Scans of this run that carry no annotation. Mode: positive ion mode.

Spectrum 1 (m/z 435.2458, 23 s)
strong (>30%): 337.068
medium (5-30%): 323.115 321.666 280.129 267.045 255.088 203.193 188.163 187.098 181.234 169.072 168.061 149.041 144.078 140.111 129.960 122.084 121.061 119.952 112.013 107.093 98.987

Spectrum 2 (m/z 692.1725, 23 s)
strong (>30%): 692.166
medium (5-30%): 680.066 554.507 451.015 391.728 369.362 358.712 342.235 338.993 326.778 311.884 311.266 305.003 290.732 283.164 247.089 221.109 207.121 197.117 193.832 179.895 169.183

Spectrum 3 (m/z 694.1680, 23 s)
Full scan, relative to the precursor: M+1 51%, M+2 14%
strong (>30%): 694.164
weak (<5%): 606.186 578.185 496.087 482.095 480.760 478.092 469.216 468.775 463.111 460.396 455.203 453.185 451.072 405.049 373.058 313.293 63.890 58.968 57.959 47.065 46.032

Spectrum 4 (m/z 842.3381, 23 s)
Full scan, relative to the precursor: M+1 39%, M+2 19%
strong (>30%): 842.336 473.977
medium (5-30%): 694.175

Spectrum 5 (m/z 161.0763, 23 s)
strong (>30%): 146.844 133.071 132.058 119.051 118.060 117.048 116.036 105.067 92.042 91.020 77.036 66.923 66.035 60.014 58.061 57.933 56.892 53.036 52.054 45.033 43.903 41.036

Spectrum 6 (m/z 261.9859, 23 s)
strong (>30%): 234.072 227.100 200.086 189.043 183.060 182.020 174.079 172.093 171.101 169.114 168.001 165.030 163.188 144.033 134.099 127.054 122.006 107.995 104.055 96.064 83.086 82.034

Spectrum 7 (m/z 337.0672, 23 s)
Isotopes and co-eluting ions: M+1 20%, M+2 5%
strong (>30%): 337.065
medium (5-30%): 255.090
weak (<5%): 278.079 273.103 262.173 257.101 256.097 182.094 154.089 146.831 146.016 117.053 109.065 107.071 95.088 85.066 69.071 45.050

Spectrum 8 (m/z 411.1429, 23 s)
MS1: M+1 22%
strong (>30%): 411.144 337.065 289.062 255.088 161.073
medium (5-30%): 402.081 393.142 331.139 272.745 266.081 265.222 264.223 262.776 261.032 257.101 248.197 205.123 200.138 188.011 170.152 122.065 63.974

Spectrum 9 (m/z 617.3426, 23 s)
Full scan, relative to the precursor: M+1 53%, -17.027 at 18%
strong (>30%): 407.763 367.339 358.007 355.127 312.174 294.796 276.785 250.999 247.043 240.064 175.141 155.082 145.102 143.031 142.125 137.133 133.088 125.137 93.073 83.984 81.075 79.871

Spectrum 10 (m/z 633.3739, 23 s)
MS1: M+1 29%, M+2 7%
strong (>30%): 606.328 588.316 561.312 383.345 265.016 250.994
medium (5-30%): 615.320 592.342 579.304 559.280 381.331 369.357 367.355 365.332 283.254 255.222 175.152 163.151 127.111

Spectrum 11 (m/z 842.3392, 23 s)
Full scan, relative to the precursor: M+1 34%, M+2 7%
strong (>30%): 842.336 606.328 588.306 473.962
medium (5-30%): 726.729 446.974 383.348 369.373 355.877 343.692 309.845 304.000 302.883 260.955 258.285 250.990 237.952 211.891 203.171 176.895 164.030 111.057

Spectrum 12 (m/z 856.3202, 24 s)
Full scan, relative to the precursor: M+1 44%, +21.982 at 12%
strong (>30%): 829.298 473.974
medium (5-30%): 838.315 811.290 802.300 784.298 729.394 487.995 364.307 343.106

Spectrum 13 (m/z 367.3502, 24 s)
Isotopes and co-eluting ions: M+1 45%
strong (>30%): 244.141 175.138 173.127 161.117 159.106 149.132 147.105 145.095 133.095 123.112 119.080 114.129 109.096 107.090 105.063 97.097 96.087 95.082 93.063 81.065 69.066 57.065

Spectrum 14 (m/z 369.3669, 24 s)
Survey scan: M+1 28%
strong (>30%): 369.365 161.139 147.122 135.121 95.088
medium (5-30%): 247.252 215.183 177.168 175.152 149.139 133.106 123.115 121.106 109.106 107.086 93.070 85.103 83.086 81.073 71.087 69.075 67.056

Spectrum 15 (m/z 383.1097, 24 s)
strong (>30%): 365.330 215.189 175.152 161.136 159.123 149.134 147.119 135.121 127.116 121.106 119.088 109.102
medium (5-30%): 255.222 203.185 201.165 187.152 163.153 107.090 95.093 93.074 81.070 67.053

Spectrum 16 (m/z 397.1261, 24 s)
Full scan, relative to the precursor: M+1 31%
strong (>30%): 383.340 365.335 275.048 253.204 186.993 161.138 159.116 157.106 147.122 135.123 133.108 131.092 127.118 123.117 119.090 109.103 107.091 105.072 100.078 95.089 93.073 71.049

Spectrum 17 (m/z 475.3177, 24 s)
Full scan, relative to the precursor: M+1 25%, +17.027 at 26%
strong (>30%): 363.189
medium (5-30%): 419.248 307.122 251.052

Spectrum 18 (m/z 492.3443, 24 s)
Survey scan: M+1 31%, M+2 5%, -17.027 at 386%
strong (>30%): 419.254 363.187
medium (5-30%): 475.318 307.124

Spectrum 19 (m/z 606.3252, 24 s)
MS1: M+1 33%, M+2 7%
strong (>30%): 606.324 588.320 579.314 561.302 419.254 363.184
medium (5-30%): 577.290 559.286 506.256 475.334 383.340 381.328 365.340 363.315 307.124 253.199 251.193 159.123 127.113

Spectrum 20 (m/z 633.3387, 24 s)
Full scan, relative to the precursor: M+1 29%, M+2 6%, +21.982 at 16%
strong (>30%): 606.317 588.316 561.295 250.997
medium (5-30%): 633.344 615.334 579.304 383.348 381.334 365.327 175.152
weak (<5%): 604.281 559.283 531.072 265.021 243.223 203.183 161.138 135.116

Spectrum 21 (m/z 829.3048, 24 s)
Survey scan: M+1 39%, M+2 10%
strong (>30%): 829.294 811.306 802.273 784.294 606.317 588.320 383.342
medium (5-30%): 495.336 485.663 446.799 408.217 401.741 365.335 293.357 291.211 282.906 275.076 273.235 250.994 178.864 107.064 96.069

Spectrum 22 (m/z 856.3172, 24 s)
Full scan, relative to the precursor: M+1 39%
strong (>30%): 838.303 829.294 811.298
medium (5-30%): 847.549 802.281 784.279 746.866 554.170 510.089 473.987 423.766 370.254 362.654 361.680 330.091 321.999 320.752 234.122 163.798 111.884 102.059 44.900

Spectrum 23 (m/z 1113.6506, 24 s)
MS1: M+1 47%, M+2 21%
strong (>30%): 1033.721 856.306 829.294 633.351 606.314
medium (5-30%): 588.333 574.349 563.529 561.295 559.469 477.395 429.692 365.330 341.209 316.990 298.276 281.957 237.244 151.880 123.030 108.995 106.937

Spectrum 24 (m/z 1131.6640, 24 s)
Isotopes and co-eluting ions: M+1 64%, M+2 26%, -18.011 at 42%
strong (>30%): 1131.666 633.351 606.314
medium (5-30%): 1113.650 1051.710
weak (<5%): 1033.716 588.306 251.003

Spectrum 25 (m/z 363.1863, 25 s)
strong (>30%): 346.032 299.120 280.173 257.155 252.722 251.029 236.864 224.992 222.794 220.850 209.124 176.063 151.086 143.150 109.076 64.003
medium (5-30%): 247.855 247.057 243.978 243.790 240.954 237.182

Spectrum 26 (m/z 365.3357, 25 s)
strong (>30%): 365.335 255.231 215.185 213.163 185.141 177.174 163.153 159.124 149.137 147.125 135.121 133.105 109.106 107.090 105.075 95.088 89.059 81.073 57.072
medium (5-30%): 143.090 136.060 83.077

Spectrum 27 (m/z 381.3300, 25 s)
strong (>30%): 381.331 363.323 255.220 204.934 199.157 175.152 161.143 159.119 149.137 147.125 135.126 133.109 127.116 121.095 119.081 113.058 91.873 91.054 71.052 69.069 67.059 43.019

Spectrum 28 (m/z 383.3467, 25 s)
strong (>30%): 383.342 365.330 215.189 203.189 175.158 163.156 161.138 149.139 147.122 135.123 133.106 127.113 121.103 119.088 109.103 95.088 93.072 81.073 71.051
medium (5-30%): 83.090 69.073 67.056

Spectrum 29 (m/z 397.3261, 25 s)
strong (>30%): 383.340 356.899 253.210 215.199 214.040 197.139 189.169 187.152 169.172 161.143 159.116 147.127 145.109 135.116 127.116 123.120 112.010 109.108 107.087 97.129 95.088 64.924

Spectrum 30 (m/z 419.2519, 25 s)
strong (>30%): 251.059 149.027 85.104 71.088 57.070
medium (5-30%): 363.187 307.129 211.752 209.197 193.134 185.799 152.072 151.103 143.857 137.070 129.058 99.119 76.934 69.070 58.046 47.033 45.019

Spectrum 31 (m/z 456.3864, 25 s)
strong (>30%): 424.120 298.072 294.762 257.973 257.294 251.048 231.183 221.148 191.114 177.139 150.875 146.040 138.091 131.956 129.058 118.106 100.881 89.058 85.104 69.069 45.047 44.039

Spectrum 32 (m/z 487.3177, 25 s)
strong (>30%): 375.189
medium (5-30%): 431.263 319.123

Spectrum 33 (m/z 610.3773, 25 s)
strong (>30%): 355.080 221.090 136.065
medium (5-30%): 577.168 489.066 415.043 401.000 281.061 267.008 147.064 73.047
weak (<5%): 295.112 142.945 123.064

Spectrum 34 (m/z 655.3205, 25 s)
strong (>30%): 655.326 355.080 272.982
medium (5-30%): 610.206 597.827 503.373 489.051 479.852 434.298 427.963 415.049 400.994 390.935 368.887 364.184 315.878 281.077 221.100 169.075 150.813 136.062 94.981

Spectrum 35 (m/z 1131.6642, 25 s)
strong (>30%): 1131.671 633.344 606.317
medium (5-30%): 965.726 630.627 615.334 606.594 605.065 593.036 583.499 549.086 526.025 511.007 502.009 346.897 338.015 310.877 272.977 209.099 205.085 69.098 48.978

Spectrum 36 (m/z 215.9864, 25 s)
strong (>30%): 134.000
medium (5-30%): 204.107 171.059 169.956 155.991 154.070 153.962 153.185 153.002 150.053 143.999 142.831 140.969 139.041 138.051 106.987 106.027 90.027 80.053 79.037 78.032 44.907

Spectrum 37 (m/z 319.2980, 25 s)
strong (>30%): 306.740 244.188 224.789 199.086 182.083 174.799 157.057 149.091 148.092 139.010 138.056 134.006 127.059 112.081 97.052 89.063 85.104 71.089 57.070 55.023 45.036 43.056

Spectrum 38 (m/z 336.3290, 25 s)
strong (>30%): 89.059 83.087 81.072 69.071 45.033
medium (5-30%): 151.100 135.123 133.095 119.091 111.119 109.103 97.110 95.092 93.073 85.107 79.055 71.087 67.055 57.072 55.056 43.060 41.039

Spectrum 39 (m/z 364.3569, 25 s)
strong (>30%): 218.883 163.081 151.103 133.088 89.062 78.986 57.069 45.034
medium (5-30%): 147.125 142.925 141.173 129.123 126.102 123.117 111.085 109.102 93.066 90.066 83.088 81.074 71.088 41.038

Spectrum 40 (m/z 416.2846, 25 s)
strong (>30%): 319.296 151.103 89.063 71.088
medium (5-30%): 307.795 257.247 233.855 177.137 156.109 155.028 151.965 133.095 129.060 113.133 111.121 107.071 101.060 99.117 85.104 64.095 57.071 45.034

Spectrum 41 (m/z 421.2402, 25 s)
strong (>30%): 341.281
medium (5-30%): 323.261 319.296 89.063

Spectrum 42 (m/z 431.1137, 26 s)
strong (>30%): 431.109 337.068 261.027
medium (5-30%): 349.141 341.281 257.105
weak (<5%): 319.120

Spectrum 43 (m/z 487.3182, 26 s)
strong (>30%): 431.258 375.181
medium (5-30%): 431.115 337.065 319.125 261.037 57.073
weak (<5%): 263.052

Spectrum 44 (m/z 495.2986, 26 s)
strong (>30%): 375.181 351.176 253.208
medium (5-30%): 495.293 431.255 415.301 319.123 157.110 145.107 137.848 137.139 133.108 131.069 124.093 123.118 121.107 116.996 115.081 111.119 97.062 69.073 41.036

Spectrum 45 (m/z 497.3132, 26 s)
strong (>30%): 353.194
medium (5-30%): 497.312 255.227 253.201 161.139 97.067 69.071
weak (<5%): 399.341 352.175 351.169 285.278 121.109 115.081

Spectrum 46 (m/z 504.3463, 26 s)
strong (>30%): 487.318 431.252 375.186
medium (5-30%): 407.363 57.069
weak (<5%): 319.125

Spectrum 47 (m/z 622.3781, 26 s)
strong (>30%): 487.318 431.249 375.181 136.064
medium (5-30%): 556.282
weak (<5%): 581.888 569.147 509.448 504.363 494.358 469.317 407.357 407.193 378.209 319.131 310.270 232.857 122.146

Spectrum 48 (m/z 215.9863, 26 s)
strong (>30%): 185.039 157.028 153.967 153.117 152.975 151.895 151.039 145.901 144.979 143.874 141.035 140.909 134.003 124.021 117.991 114.962 113.015 106.024 100.066 83.989 72.040 55.017

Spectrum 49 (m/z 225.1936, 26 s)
strong (>30%): 192.032 176.905 170.794 169.092 166.164 163.022 134.006 133.903 123.120 121.103 105.033 101.951 96.085 95.088 91.054 81.036 69.074 67.054 55.057 43.019 42.031 40.045

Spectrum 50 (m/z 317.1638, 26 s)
strong (>30%): 205.037 149.103 147.083 119.088 57.072
medium (5-30%): 261.089 248.749 237.023 225.764 220.280 213.186 121.069 117.863 117.034 112.985 111.082 105.015 99.036 93.036 91.058 67.054 41.038

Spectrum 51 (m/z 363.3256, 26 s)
strong (>30%): 237.153 232.133 225.886 223.785 215.047 200.990 151.859 149.029 133.090 123.056 121.070 113.046 106.092 101.060 99.117 95.078 89.062 85.107 73.035 71.089 57.070 45.034

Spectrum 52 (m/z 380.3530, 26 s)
strong (>30%): 133.088 89.062 85.101 71.084 45.034
medium (5-30%): 151.098 148.023 130.066 128.045 113.140 107.058 102.908 99.119 98.903 97.102 95.097 80.892 73.068 69.069 57.071 55.051 42.031

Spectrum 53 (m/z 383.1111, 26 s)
strong (>30%): 383.114 261.032
medium (5-30%): 355.080 289.067 273.100
weak (<5%): 197.068 153.003

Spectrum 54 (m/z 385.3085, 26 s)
strong (>30%): 385.304 383.106 263.025 261.027
medium (5-30%): 383.351 357.082 355.090 291.068 289.055 262.030 257.114 197.062 153.004 149.099 142.135 141.073 136.073 129.063 109.032 67.059 59.049 57.073

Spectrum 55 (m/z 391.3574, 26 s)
strong (>30%): 149.029
medium (5-30%): 385.301 385.114 167.035 89.064 71.087 57.072

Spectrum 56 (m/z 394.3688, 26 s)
strong (>30%): 377.264 377.100 367.142 281.224 227.208 211.108 177.112 167.037 151.103 149.024 133.088 113.063 89.062 85.104 80.108 57.073 47.979
medium (5-30%): 251.786 250.047 249.008 247.239 245.208

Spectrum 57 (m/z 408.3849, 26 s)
strong (>30%): 394.322 394.034 373.156 358.156 333.163 313.905 307.001 261.196 225.135 208.101 206.985 164.215 133.088 89.062 85.069 73.022 71.089 63.072 46.067 45.031 41.040
medium (5-30%): 243.196

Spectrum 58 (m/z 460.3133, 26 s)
strong (>30%): 363.323 195.128 133.088 89.060 85.101
medium (5-30%): 404.240 319.286 257.254 213.223 177.120 151.100 113.137 111.118 107.074 99.116 71.087 57.073 45.036
weak (<5%): 124.997 117.091 91.076 83.055

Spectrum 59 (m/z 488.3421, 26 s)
strong (>30%): 474.975 433.920 432.253 391.350 376.197 363.329 316.870 195.136 133.088 89.068 57.069
medium (5-30%): 197.240 177.127 161.043 155.033 151.107 142.980 137.075 131.058 125.132 99.119 70.994

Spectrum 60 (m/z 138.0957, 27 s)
strong (>30%): 121.048 117.083 95.039 94.047 93.053 82.050 81.054 80.045 79.047 78.031 77.034 64.028 62.936 58.045 54.972 52.008 49.052 48.064 43.025 41.945 41.037 40.021

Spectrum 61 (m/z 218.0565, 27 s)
strong (>30%): 138.094
medium (5-30%): 218.058 195.088 156.013 155.040 147.062 144.183 143.081 142.044 141.094 139.022 137.088 110.061 99.045 88.904 83.083 77.040 67.056 65.034 46.031 45.034 43.018

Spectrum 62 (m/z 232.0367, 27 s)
strong (>30%): 189.087 174.136 169.088 168.796 168.114 164.792 164.098 162.819 161.107 159.087 158.813 155.078 154.135 153.936 151.038 149.876 147.107 141.011 134.068 124.040 95.083 59.050

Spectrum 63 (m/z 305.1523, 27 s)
strong (>30%): 284.772 251.919 207.173 191.048 189.124 188.995 188.844 187.166 186.960 171.117 167.071 165.927 155.066 152.043 136.044 123.083 103.989 95.085 88.946 76.041 69.071 43.004

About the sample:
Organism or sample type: Homo sapiens
MS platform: ABI Sciex 6600 TripleTOF
Preparation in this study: Cells extracted with acetonitrile:methanol:water 2:2:1 with labeled internal standards, homogenized, sonicated, dried, reconstituted in 50% acetonitrile; HILIC (BEH Amide) UPLC with TripleTOF 6600 IDA, positive mode.
Sample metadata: strain: MCF-7; material: breast cancer cells; genotype: wild type; chromatography: Reversed phase; ACQUITY UPLC BEH Amide (100 x 2.1mm,1.7um)
Title: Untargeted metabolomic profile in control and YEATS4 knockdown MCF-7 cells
